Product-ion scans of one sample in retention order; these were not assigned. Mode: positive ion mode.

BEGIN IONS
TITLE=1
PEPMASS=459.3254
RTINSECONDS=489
459.3259 62
457.3304 4
201.1610 2
189.1673 3
168.1006 2
165.0926 11
149.0972 3
147.1192 2
142.0706 7
141.0669 100
121.1018 2
95.0626 3
END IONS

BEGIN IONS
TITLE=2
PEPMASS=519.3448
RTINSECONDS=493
519.3467 94
517.3885 4
459.3246 4
418.3166 7
417.3135 16
142.0692 6
141.0669 100
END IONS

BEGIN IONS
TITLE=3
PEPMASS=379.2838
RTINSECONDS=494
379.2877 100
377.2798 32
359.2907 24
325.2587 20
284.1120 21
276.2711 77
257.1974 20
251.1900 21
239.1777 38
236.2400 23
225.1621 35
218.8846 19
198.1408 20
190.1684 24
189.1254 25
185.1289 26
183.1165 27
177.1302 24
176.1544 22
175.1095 21
169.0993 18
165.0960 28
155.0840 22
145.1019 24
143.0810 20
131.0860 24
117.0705 19
109.1037 33
END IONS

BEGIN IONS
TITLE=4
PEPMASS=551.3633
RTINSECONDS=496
427.2781 5
426.2787 16
306.1905 4
305.1877 5
303.1707 3
302.1942 3
301.1922 10
300.1866 2
260.1862 10
259.1822 58
257.1678 3
181.1060 15
180.1033 100
137.1147 7
136.1136 62
134.0989 4
126.0931 3
124.0766 6
END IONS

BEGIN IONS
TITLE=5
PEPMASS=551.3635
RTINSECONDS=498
549.3399 3
427.2809 5
426.2789 15
305.1888 2
301.1917 10
300.1839 4
299.1764 2
260.1851 11
259.1819 51
257.1650 4
182.1054 2
181.1074 11
180.1031 100
175.1519 2
166.0834 2
147.1163 2
138.0917 2
137.1158 4
136.1134 54
135.1206 2
133.1033 2
126.0935 2
124.0763 7
121.0878 3
END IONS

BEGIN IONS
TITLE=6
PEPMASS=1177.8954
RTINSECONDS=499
787.6054 5
786.6043 22
785.6021 28
768.5914 3
767.5884 6
393.3035 6
376.2964 12
375.2938 54
359.2885 8
358.2869 73
357.9023 4
357.2856 100
340.2750 4
339.2718 16
321.2596 2
243.2132 2
END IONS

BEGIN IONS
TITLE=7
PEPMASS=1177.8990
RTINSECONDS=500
787.6055 9
786.6046 28
785.6021 36
768.5911 6
767.5884 12
394.3059 3
393.3035 10
377.2986 3
376.2961 25
375.2942 81
359.2883 16
358.2875 92
357.9046 10
357.2859 100
340.2744 8
339.2717 33
321.2600 4
243.2125 4
229.1970 3
221.1557 2
215.1810 4
195.1394 4
189.1654 2
175.1490 2
END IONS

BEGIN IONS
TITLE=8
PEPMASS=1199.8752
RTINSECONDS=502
809.5861 2
808.5832 7
807.5803 14
434.2993 3
433.2952 11
417.2918 3
416.2885 24
415.2860 100
413.2693 4
END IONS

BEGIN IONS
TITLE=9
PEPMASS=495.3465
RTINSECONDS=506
495.3466 83
435.3222 3
394.3164 6
393.3128 15
337.2913 2
336.2885 3
311.2601 3
295.2680 2
165.0886 2
149.0972 2
142.0695 11
141.0672 100
103.0400 3
95.0619 3
END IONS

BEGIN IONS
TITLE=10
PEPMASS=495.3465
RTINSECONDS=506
495.3462 75
493.3372 2
493.3188 3
435.3234 9
394.3182 4
393.3150 15
336.2924 2
311.2610 2
277.2562 2
201.0875 3
142.0699 10
141.0672 100
103.0398 3
END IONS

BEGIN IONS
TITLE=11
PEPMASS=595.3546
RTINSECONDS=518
595.3521 87
593.4028 19
539.2800 11
510.3600 10
495.3460 13
472.2771 10
471.3179 11
471.2732 55
470.2672 100
413.2227 11
356.1700 10
346.1882 17
345.1820 93
344.1743 24
309.1680 16
306.2202 12
303.1747 24
299.1910 10
230.1169 13
207.1357 14
199.1477 16
180.1022 32
166.0843 16
165.0909 17
162.1126 46
162.0572 34
150.1031 10
126.0906 10
END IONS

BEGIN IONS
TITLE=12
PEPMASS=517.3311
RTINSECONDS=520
517.3303 96
515.3777 21
515.3024 14
498.3342 9
416.3063 13
415.2970 18
356.2944 13
341.2510 8
295.1563 9
293.2508 9
293.2071 8
261.1579 9
239.1467 10
229.1962 9
184.0759 38
161.1346 12
149.1306 12
145.1006 9
141.0660 15
140.0536 20
139.0520 100
123.0484 8
121.1041 10
121.0397 38
120.0810 8
113.0628 10
107.0876 9
103.0396 14
END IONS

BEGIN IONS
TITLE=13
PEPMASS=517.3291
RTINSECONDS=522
517.3291 100
515.3774 20
515.3658 22
515.3470 27
515.3098 21
501.3192 23
499.3200 16
419.3280 15
415.3075 16
371.1878 15
353.2265 14
295.1484 15
221.1510 17
201.1590 16
187.1474 18
184.0740 46
180.1074 17
165.1281 14
149.1335 16
147.1155 18
141.0689 30
140.0527 14
139.0519 78
137.0971 16
136.0634 51
122.0427 18
121.0413 22
103.0373 16
END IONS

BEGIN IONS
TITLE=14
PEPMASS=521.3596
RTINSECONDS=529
521.3583 95
519.3282 10
503.3256 6
502.3316 5
419.3285 17
351.2429 4
315.2264 4
299.1861 4
297.1697 4
297.1393 5
283.1646 4
277.1428 4
263.1899 4
263.1620 6
258.1098 5
253.1410 4
247.1709 5
247.1340 4
219.1729 4
205.1599 4
185.0795 4
184.0742 91
166.0630 5
145.1010 4
142.0688 12
141.0666 100
125.0012 7
104.1075 9
END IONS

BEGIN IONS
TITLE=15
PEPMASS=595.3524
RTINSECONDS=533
595.3558 60
593.4030 13
593.3228 12
580.3596 14
554.3031 10
553.2880 24
471.2696 47
470.2649 100
441.3517 10
351.1608 10
346.1876 19
345.2388 12
345.1824 67
344.1731 14
316.1837 10
301.1757 10
283.2390 11
277.2219 23
272.1554 11
243.1422 10
243.1052 10
180.1036 13
177.0322 14
176.1131 10
168.0985 12
166.0884 20
157.1017 14
95.0897 10
END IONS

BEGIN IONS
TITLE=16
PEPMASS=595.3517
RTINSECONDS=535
595.3525 100
593.3982 21
593.3607 14
580.3809 11
472.2690 15
471.2677 44
470.2666 96
449.2330 10
346.1868 24
345.1847 65
344.1739 22
335.1956 15
305.1785 11
303.1746 15
301.1684 13
301.1469 11
299.1451 19
291.1899 11
285.1582 12
279.1649 11
254.1588 12
247.1413 11
201.1667 15
185.1311 12
180.1015 26
166.0879 23
133.1039 11
116.9476 11
END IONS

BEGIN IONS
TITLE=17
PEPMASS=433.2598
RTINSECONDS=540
433.2588 100
415.2433 8
373.2396 13
372.3365 8
355.2284 7
331.2251 11
311.1865 7
297.2263 9
273.2239 7
257.2299 10
255.2191 10
221.1528 7
219.1378 11
211.1622 7
189.1653 10
185.1329 8
173.1305 9
171.1203 13
170.0956 7
165.0921 14
161.1327 13
159.1180 8
153.0717 8
149.1288 9
137.0986 9
133.1026 8
109.1025 7
109.0698 11
END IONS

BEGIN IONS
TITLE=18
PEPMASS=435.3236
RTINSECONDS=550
435.3237 100
433.3440 15
433.2554 15
415.3318 8
334.2748 5
274.2277 6
273.2227 13
256.2152 5
255.2102 12
213.1681 6
195.1397 5
175.1514 5
175.1099 5
167.1016 5
161.1357 8
161.1011 8
160.0971 16
159.0840 6
158.0809 6
147.1210 5
147.0777 5
142.0676 7
141.0665 45
137.1295 5
133.1018 5
121.1032 5
117.0701 6
95.0575 4
END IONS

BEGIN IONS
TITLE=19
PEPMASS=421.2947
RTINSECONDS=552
421.2929 100
419.3417 16
419.2787 35
419.1841 12
406.3095 13
402.3461 11
384.3572 10
361.2697 10
309.1312 11
295.1414 10
291.1693 13
275.2365 10
220.0397 10
217.1567 10
187.1513 11
183.1153 16
175.1173 15
167.0939 13
151.0748 14
147.1212 14
146.0855 11
145.1004 24
136.0878 11
130.0690 10
128.1065 15
122.0250 15
121.0644 14
119.0846 15
END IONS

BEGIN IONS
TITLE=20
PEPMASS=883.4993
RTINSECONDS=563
756.4012 7
593.3273 4
592.3244 23
591.3195 80
590.3035 7
589.3047 5
489.2971 5
488.3794 4
487.3709 5
486.3663 4
466.2285 7
464.2177 9
419.2766 8
366.2068 4
306.1941 4
305.1880 31
304.1717 5
301.1496 10
300.1451 14
299.1408 100
291.1554 4
289.2138 4
287.1428 15
247.2007 4
181.1075 4
180.1026 37
121.1024 5
117.0860 4
END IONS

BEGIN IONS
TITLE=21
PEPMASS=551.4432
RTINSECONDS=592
549.3742 13
537.3804 6
473.3447 10
417.3105 6
413.2177 6
407.3687 8
406.3682 12
299.1893 8
289.1797 7
277.1995 6
274.1846 17
273.1815 100
273.1427 15
231.1704 13
227.1741 10
201.1647 7
179.0689 7
173.1331 8
161.1366 7
160.0970 18
149.1278 6
147.1139 6
135.1195 7
131.0933 6
129.1107 14
128.1081 61
118.0845 10
114.0893 11
END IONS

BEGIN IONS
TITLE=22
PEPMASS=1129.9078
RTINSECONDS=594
753.6069 3
735.5955 3
699.5720 3
361.3028 6
360.3007 64
359.9175 3
359.2997 100
342.2892 8
341.2861 33
324.2783 3
323.2750 10
277.2173 4
263.2018 7
249.1860 6
245.2275 5
237.1857 4
235.1702 3
223.1700 5
209.1548 5
205.1960 3
195.1389 7
191.1805 4
181.1231 3
177.1648 5
169.1232 5
163.1489 5
149.1333 6
135.1177 4
END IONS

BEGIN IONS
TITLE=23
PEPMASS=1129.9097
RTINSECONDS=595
753.6062 3
735.5956 3
699.5743 4
361.3029 7
360.3010 75
359.9181 4
359.3004 100
342.2890 10
341.2866 40
324.2785 3
323.2753 13
277.2175 5
263.2020 7
249.1864 7
245.2278 7
237.1859 5
235.1704 3
223.1703 7
209.1547 7
205.1959 4
195.1391 9
191.1803 5
181.1234 4
177.1647 8
169.1231 6
163.1494 7
149.1333 9
135.1175 4
END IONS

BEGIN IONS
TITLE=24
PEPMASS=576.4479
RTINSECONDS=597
574.4813 3
453.3554 4
400.2940 3
399.2885 11
381.2781 4
360.2992 4
359.2951 11
341.2859 2
323.2731 3
302.1442 15
301.1429 100
279.1576 2
249.1841 4
205.0865 5
195.1385 2
191.1476 2
189.1668 2
181.1250 2
177.1625 4
163.1465 4
159.1182 2
151.1125 3
150.1367 2
149.1323 5
149.0233 15
131.0916 2
109.1034 2
95.0866 2
END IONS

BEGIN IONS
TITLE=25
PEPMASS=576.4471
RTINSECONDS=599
574.4828 8
573.3736 6
399.2877 14
360.3101 5
359.2959 6
341.2881 4
323.2793 6
319.1531 4
302.1474 9
301.1967 5
301.1424 100
263.2029 4
235.1688 5
215.1796 4
213.1262 4
195.1355 4
191.1780 4
189.1657 5
177.1622 4
177.1267 4
163.1479 6
157.1061 4
151.1112 5
149.0244 12
135.1187 6
121.1027 4
107.0860 4
95.0864 5
END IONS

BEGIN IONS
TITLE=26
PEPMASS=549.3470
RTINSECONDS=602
259.1718 3
258.1692 21
257.1660 100
229.1712 4
180.1019 17
END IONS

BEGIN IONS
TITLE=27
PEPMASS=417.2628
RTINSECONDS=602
417.2610 100
415.2452 11
400.3290 8
399.3292 13
359.2555 8
357.2429 14
339.2342 11
317.1714 10
316.2313 9
315.2333 23
297.1396 7
255.2135 17
253.1958 8
217.1959 8
215.1757 8
195.1357 9
185.1370 10
163.1454 8
161.1330 8
161.0938 9
154.1404 7
151.0749 13
149.1342 14
142.1242 7
135.1167 16
123.1141 7
121.1008 11
109.1019 10
END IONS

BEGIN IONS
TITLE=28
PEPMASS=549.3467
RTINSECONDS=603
259.1724 2
258.1694 19
257.1663 100
229.1717 5
180.1024 15
END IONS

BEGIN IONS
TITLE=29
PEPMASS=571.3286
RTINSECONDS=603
569.3962 10
509.3119 8
491.2653 8
444.3096 9
415.2524 11
412.2473 8
328.1729 11
327.1696 64
316.1737 20
315.1702 100
301.1441 10
296.1708 8
293.2133 14
293.1750 10
277.2156 10
273.2205 9
247.2086 9
203.0856 18
202.0846 77
175.1143 12
173.1382 9
161.1328 10
148.0738 30
137.0988 12
135.1178 11
134.1053 8
125.0582 10
119.0843 10
END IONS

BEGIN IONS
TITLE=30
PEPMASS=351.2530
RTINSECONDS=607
351.2505 100
349.1858 19
338.2480 16
333.2800 15
333.1714 16
307.1754 15
289.2101 13
289.1526 15
251.1129 15
212.2046 18
199.1024 15
179.1435 16
178.1048 13
177.1643 13
174.1348 13
163.9662 30
159.1132 13
143.0023 13
141.0032 14
137.0843 17
135.1179 20
128.1064 16
125.1317 15
121.0673 22
109.1044 21
108.0893 14
107.0891 14
95.0851 22
END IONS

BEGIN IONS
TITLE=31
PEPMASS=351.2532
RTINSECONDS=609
351.2517 100
341.2119 12
323.1111 12
307.1525 12
292.1313 12
290.0862 12
287.1989 13
286.2228 12
259.1772 15
253.0759 10
241.1900 10
232.0846 11
205.1669 14
189.1251 14
175.1592 12
175.1108 11
171.1236 11
165.0165 11
155.0352 11
135.1165 12
134.0502 12
133.1009 11
122.0952 12
121.1023 14
110.0637 11
109.1041 23
108.9113 13
107.0843 11
END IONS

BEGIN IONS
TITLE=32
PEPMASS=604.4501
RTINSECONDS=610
604.4496 56
602.4353 2
601.4186 2
481.3710 7
480.3678 36
479.3655 100
478.3581 5
357.2816 2
312.2688 2
271.1492 2
258.1360 2
181.1046 3
180.1025 16
126.0906 2
END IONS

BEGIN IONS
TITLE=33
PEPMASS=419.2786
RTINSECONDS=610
419.2778 100
359.2860 9
358.2838 29
357.2815 19
340.2721 14
339.2715 9
322.2620 7
229.1621 8
220.1824 7
215.1796 11
203.1775 7
201.1660 12
195.1385 9
175.1489 12
171.0619 7
162.1356 11
161.1330 33
159.1169 6
149.1337 20
148.1208 9
147.1183 17
136.1211 8
135.1177 18
133.1015 10
121.1014 10
109.1018 10
107.0879 7
105.0709 7
END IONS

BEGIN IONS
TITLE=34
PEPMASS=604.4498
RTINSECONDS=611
604.4495 44
481.3698 7
480.3679 33
479.3654 100
478.3622 3
312.2695 3
180.1017 12
126.0921 3
END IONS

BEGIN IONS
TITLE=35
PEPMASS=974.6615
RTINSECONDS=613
974.6590 4
899.6107 2
898.6088 6
897.6176 11
772.5247 3
609.3677 4
415.2536 2
379.2179 2
378.2116 22
377.2094 100
359.1912 4
337.2044 3
336.2007 8
335.1988 52
317.1874 8
307.2821 5
306.2806 17
303.1697 2
255.1512 2
253.1287 3
252.1254 21
210.1143 9
193.1067 4
192.1030 17
180.1006 3
150.0917 2
95.0895 3
END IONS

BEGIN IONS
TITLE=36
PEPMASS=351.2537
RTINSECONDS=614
351.2534 100
349.2296 6
334.3100 7
319.6579 5
283.3201 17
282.3177 43
249.1448 6
241.0572 5
208.1758 5
202.0864 6
189.1359 5
189.0019 5
187.1511 8
185.0820 6
184.1125 5
181.8619 7
179.1432 6
177.0028 5
159.1181 6
147.1150 5
147.0379 6
138.9828 5
137.1325 6
132.9638 9
120.0915 7
110.0864 6
109.1050 6
98.9768 14
END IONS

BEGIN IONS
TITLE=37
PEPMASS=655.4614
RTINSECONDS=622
655.4594 7
653.4268 2
373.2008 9
359.2572 29
357.1993 6
356.1965 23
355.1945 100
354.1953 8
353.2588 5
353.1955 9
352.2550 17
351.2526 15
339.1848 10
338.1873 17
337.1834 94
336.1815 8
335.1718 7
333.1507 3
327.2264 4
324.2588 2
323.2581 7
299.1175 6
271.0876 4
255.1202 2
253.0907 3
215.0597 3
187.0049 2
185.0099 4
END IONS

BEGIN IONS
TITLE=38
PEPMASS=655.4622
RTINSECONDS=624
653.5378 3
653.3882 4
652.5109 3
638.4548 3
360.2608 6
359.2578 100
357.2440 3
356.7463 4
356.2500 16
356.1977 6
355.1928 23
353.1866 3
339.1838 3
338.1850 4
337.1866 13
336.1827 3
335.1755 6
323.2576 16
323.2180 3
322.2398 3
321.2411 26
320.2416 3
319.2237 7
299.2336 3
299.1110 3
197.1209 3
173.1341 3
113.0610 3
END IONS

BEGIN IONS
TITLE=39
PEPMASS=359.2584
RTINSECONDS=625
359.2582 100
357.3239 19
314.2108 13
247.2441 12
232.9969 12
231.0894 14
230.2079 14
206.1217 13
197.1160 16
195.0785 15
193.1248 20
187.1436 21
175.1487 14
169.1207 21
167.1143 22
161.1319 13
159.1164 20
150.8318 12
150.1418 12
147.1149 14
139.0040 13
133.0992 12
119.0917 15
109.0981 14
109.0690 12
107.0843 23
93.0684 16
66.8959 14
END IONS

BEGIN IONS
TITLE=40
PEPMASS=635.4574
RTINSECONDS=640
635.4547 14
633.3427 3
397.2762 3
374.2316 8
373.2288 19
371.1905 3
359.2167 4
356.2196 12
355.2865 5
355.2171 46
341.1710 3
339.1960 4
338.2723 3
338.2124 6
337.2716 5
337.2092 31
335.2254 3
335.1224 6
322.2433 17
321.2406 100
309.1794 3
299.2569 6
281.2482 3
276.2491 3
168.1014 4
141.1274 5
126.0916 3
123.1149 3
END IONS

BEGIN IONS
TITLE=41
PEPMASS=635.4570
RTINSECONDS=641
635.4555 22
633.4607 5
633.4285 7
632.4501 4
374.2338 9
373.2274 36
371.1892 6
356.2199 10
355.2161 59
354.8719 4
339.2125 8
338.2825 7
338.2159 15
337.2688 8
337.2101 47
337.1066 9
335.1968 5
335.1597 4
335.1295 8
323.2504 5
322.2448 25
321.2407 100
299.2567 4
293.1857 7
245.2256 5
241.9063 4
168.1039 5
137.0585 5
END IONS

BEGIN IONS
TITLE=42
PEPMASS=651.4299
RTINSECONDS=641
651.4271 6
649.4452 5
391.1956 4
374.1938 6
373.1912 20
372.1914 28
371.1888 100
370.1914 7
369.1919 8
355.2199 4
355.1788 7
354.1827 8
353.1770 39
352.1755 4
351.1637 4
350.2656 4
337.1998 4
322.2429 6
321.2395 22
304.2601 3
299.2558 7
299.1112 5
295.2605 5
289.0951 4
271.0869 7
215.0583 8
187.0324 3
133.1012 4
END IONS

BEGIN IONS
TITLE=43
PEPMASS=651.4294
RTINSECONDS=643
651.4291 13
375.1849 5
373.1908 8
372.1923 23
371.1890 100
370.1921 13
369.1873 9
355.2186 6
355.1853 13
354.1864 8
353.2734 5
353.1780 27
352.1797 9
351.2795 7
351.1652 9
350.2666 5
339.2571 5
322.2410 12
321.2424 31
304.2608 7
284.0934 6
277.2532 6
273.0832 6
271.0877 6
263.2359 8
215.0603 6
173.0123 7
121.1012 7
END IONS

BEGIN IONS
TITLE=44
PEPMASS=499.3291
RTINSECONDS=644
499.3294 12
449.1459 5
437.3339 5
428.6934 5
337.2025 7
303.2655 20
279.2777 5
241.1866 5
198.0695 5
197.0665 100
179.1778 6
177.1640 5
177.1243 7
162.0910 10
159.1149 6
156.1035 6
149.1328 11
147.1140 6
145.1027 7
140.0465 8
138.0484 7
137.0466 60
135.1171 7
119.0876 7
105.0278 6
98.9857 5
95.0884 9
95.0545 6
END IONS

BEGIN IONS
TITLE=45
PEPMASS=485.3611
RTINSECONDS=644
485.3597 100
483.3411 19
468.3127 21
431.2489 14
430.3453 15
429.3316 15
355.2193 15
353.1815 14
345.2807 16
345.1900 18
338.2986 13
321.2780 26
285.1775 18
208.0985 19
186.0675 14
184.1444 41
180.1034 18
177.1243 25
167.0557 32
162.0930 22
155.1078 15
147.1198 19
145.1026 15
133.0668 15
129.0686 20
122.1082 22
120.0807 14
114.0718 14
END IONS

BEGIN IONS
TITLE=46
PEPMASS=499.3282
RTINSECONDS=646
499.3260 12
497.3611 12
413.2293 13
340.2868 9
327.2362 9
321.2646 9
303.2692 14
285.2571 12
279.1587 10
253.1957 10
207.1439 10
205.1570 12
203.1784 12
198.0726 10
197.0686 100
184.0746 9
177.1614 14
159.1163 10
154.9558 9
147.1173 19
145.1012 10
138.0525 13
137.0464 59
135.1166 15
123.0810 10
119.0865 9
117.0655 10
95.0845 14
END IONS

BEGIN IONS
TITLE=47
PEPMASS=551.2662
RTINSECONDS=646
551.2657 100
536.2437 6
525.2800 6
524.2734 16
524.0848 5
523.2722 37
522.2479 5
496.2776 8
495.2780 10
487.3649 5
480.3081 4
464.2122 6
463.2116 6
449.2386 5
435.2153 7
423.2521 5
413.8276 4
407.3239 5
393.2147 7
349.2218 5
339.2785 4
321.2732 5
307.6679 4
300.1880 7
240.1351 6
198.1245 6
135.1156 6
128.0252 4
END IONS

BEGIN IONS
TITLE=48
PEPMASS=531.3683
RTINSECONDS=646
531.3688 100
529.3502 29
490.4062 9
482.4058 9
470.3065 12
393.2161 23
378.2394 10
377.2325 10
361.2626 17
360.2582 10
359.2676 13
321.2871 15
219.0075 8
216.1093 8
198.1301 13
195.1087 9
193.0926 18
191.0624 8
189.1251 18
181.1067 8
180.1158 8
179.1405 8
162.1415 9
149.1349 9
137.0958 13
121.1021 12
113.0995 10
103.0168 8
END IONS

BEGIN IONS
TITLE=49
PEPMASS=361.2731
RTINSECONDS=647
361.2732 100
359.1195 4
344.3246 6
324.1549 5
282.3180 5
278.1951 4
267.1443 5
258.1058 5
257.1200 4
255.1572 7
249.1810 5
227.1356 5
198.1276 5
189.1222 8
187.1318 6
167.1218 4
165.1643 4
163.1727 5
159.1179 5
136.1176 5
133.1012 4
127.0509 5
120.9796 5
118.0763 5
105.0747 4
102.9683 5
98.9748 7
95.0898 5
END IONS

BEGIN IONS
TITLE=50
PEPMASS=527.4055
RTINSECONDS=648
378.2422 6
377.2393 37
360.2643 7
359.7664 6
359.2684 17
358.8011 5
358.7657 36
358.2640 93
322.2908 5
321.2815 8
277.1441 5
207.1331 12
205.1238 5
198.1277 100
189.1586 8
189.1222 47
186.1244 8
177.1223 6
175.1484 5
168.1145 5
165.1673 5
158.9943 5
149.1318 7
136.1153 5
135.1188 6
119.0881 6
116.9859 7
98.9763 21
END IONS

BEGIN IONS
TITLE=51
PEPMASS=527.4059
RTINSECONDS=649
525.3423 4
378.2447 6
377.2347 25
359.7647 4
359.2663 14
359.2258 5
358.7636 41
358.2639 66
335.2240 5
321.2805 9
279.1573 7
261.2587 4
207.1336 10
199.1287 8
198.1273 100
191.1178 4
190.1218 5
189.1229 60
177.1247 6
168.1131 8
162.0914 4
137.1312 6
135.1152 4
133.1014 5
123.1170 7
109.1046 5
98.9751 19
97.1025 4
END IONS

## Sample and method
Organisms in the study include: Homo sapiens, Rattus norvegicus
Acquired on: maXis
Preparation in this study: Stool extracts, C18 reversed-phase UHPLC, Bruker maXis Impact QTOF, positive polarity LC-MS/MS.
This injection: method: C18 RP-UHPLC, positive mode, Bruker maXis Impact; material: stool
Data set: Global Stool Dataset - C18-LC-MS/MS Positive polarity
